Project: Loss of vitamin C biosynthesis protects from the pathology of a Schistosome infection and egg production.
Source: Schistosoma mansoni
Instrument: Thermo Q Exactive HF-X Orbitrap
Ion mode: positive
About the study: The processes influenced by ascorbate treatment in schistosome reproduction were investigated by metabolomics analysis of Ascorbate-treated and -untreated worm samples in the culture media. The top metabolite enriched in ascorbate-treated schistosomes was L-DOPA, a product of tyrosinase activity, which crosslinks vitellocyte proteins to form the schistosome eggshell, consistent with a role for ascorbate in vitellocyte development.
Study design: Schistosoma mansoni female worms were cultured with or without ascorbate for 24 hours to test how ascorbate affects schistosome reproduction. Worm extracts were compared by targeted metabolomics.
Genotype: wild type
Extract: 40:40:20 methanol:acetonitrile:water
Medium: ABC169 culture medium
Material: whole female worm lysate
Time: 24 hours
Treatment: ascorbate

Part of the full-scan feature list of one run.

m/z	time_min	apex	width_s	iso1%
308.090	13.02	1.7e5	58	-
205.048	13.02	6.3e4	34	-
75.100	13.04	7.0e4	10	-
257.149	13.06	9.1e4	25	-
156.113	13.06	8.9e4	75	-
284.221	13.06	8.6e4	21	-
93.044	13.06	7.6e4	15	-
210.997	13.06	6.7e4	14	-
200.128	13.06	5.7e4	16	-
438.840	13.06	4.7e4	16	-
166.051	13.08	7.6e4	9	-
204.995	13.08	6.2e4	51	-
189.134	13.10	5.3e5	21	-
87.092	13.10	7.2e4	84	-
159.076	13.10	6.4e4	16	-
274.993	13.10	5.6e4	21	-
107.060	13.10	4.3e4	10	-
175.115	13.12	2.0e5	8	-
239.094	13.12	1.9e5	16	-
212.089	13.12	9.3e4	15	-
248.058	13.12	8.8e4	31	-
448.116	13.12	7.3e4	13	-
120.080	13.12	6.2e4	23	-
165.065	13.12	5.2e4	9	-
313.175	13.12	5.1e4	10	-
143.081	13.14	6.7e4	81	-
157.073	13.14	6.5e4	42	-
156.040	13.14	6.0e4	80	-
382.043	13.16	7.0e4	44	-
508.001	13.16	6.5e4	41	-
128.953	13.18	3.2e5	109	-
468.853	13.18	1.7e5	118	-
175.076	13.18	1.3e5	17	-
175.163	13.18	1.1e5	20	-
367.910	13.18	6.7e4	12	-
393.947	13.18	5.8e4	81	-
70.066	13.18	5.4e4	15	-
340.949	13.20	8.7e4	64	-
198.123	13.20	8.0e4	21	-
186.076	13.20	3.6e4	8	-
157.080	13.21	3.7e5	86	-
114.066	13.21	1.2e5	75	-
156.080	13.21	7.6e4	41	-
152.047	13.25	2.0e5	63	-
331.044	13.25	6.7e4	29	-
206.077	13.27	8.3e4	19	-
391.283	13.27	5.6e4	16	-
141.065	13.27	4.6e4	10	-
213.123	13.29	6.7e4	34	-
154.044	13.29	6.2e4	35	-
269.107	13.29	5.7e4	22	-
190.107	13.29	5.3e4	31	-
307.018	13.31	7.8e4	27	-
121.065	13.31	5.4e4	9	-
105.070	13.31	4.5e4	15	-
211.107	13.31	4.0e4	21	-
170.096	13.31	3.5e4	13	-
175.114	13.33	1.1e5	15	-
265.008	13.33	4.9e4	15	-
178.035	13.33	3.8e4	9	-
123.080	13.33	3.8e4	10	-
212.089	13.35	1.0e5	12	-
178.122	13.35	9.2e4	14	-
230.139	13.35	9.2e4	31	-
193.133	13.35	6.8e4	52	-
421.172	13.35	6.6e4	20	-
139.050	13.35	5.2e4	25	-
222.055	13.35	4.3e4	14	-
518.315	13.35	3.6e4	8	-
174.112	13.35	3.6e4	9	-
171.112	13.37	1.4e6	136	-
84.081	13.37	1.1e6	75	-
118.122	13.37	5.8e5	268	-
155.081	13.37	7.0e4	19	-
94.065	13.37	5.4e4	12	-
140.106	13.37	5.2e4	14	-
338.883	13.39	5.1e4	15	-
165.065	13.39	4.0e4	7	-
545.997	13.39	3.2e4	10	-
104.070	13.41	2.0e6	6	-
93.045	13.41	8.4e4	20	-
239.138	13.41	6.1e4	19	-
159.076	13.41	4.0e4	8	-
503.375	13.41	3.0e4	14	-
420.317	13.43	5.6e4	31	-
209.153	13.43	3.7e4	10	-
540.329	13.43	3.6e4	12	-
132.076	13.45	1.2e5	5	-
105.042	13.45	1.0e5	14	-
127.050	13.45	8.2e4	12	-
199.038	13.45	6.5e4	71	-
141.065	13.45	5.7e4	9	-
103.086	13.45	4.3e4	9	-
299.061	13.47	6.3e4	71	-
160.096	13.47	3.8e4	12	-
222.054	13.47	3.5e4	7	-
352.971	13.48	5.5e4	9	-
322.077	13.48	5.0e4	9	-
275.207	13.48	4.8e4	8	-
72.081	13.48	4.0e4	15	-
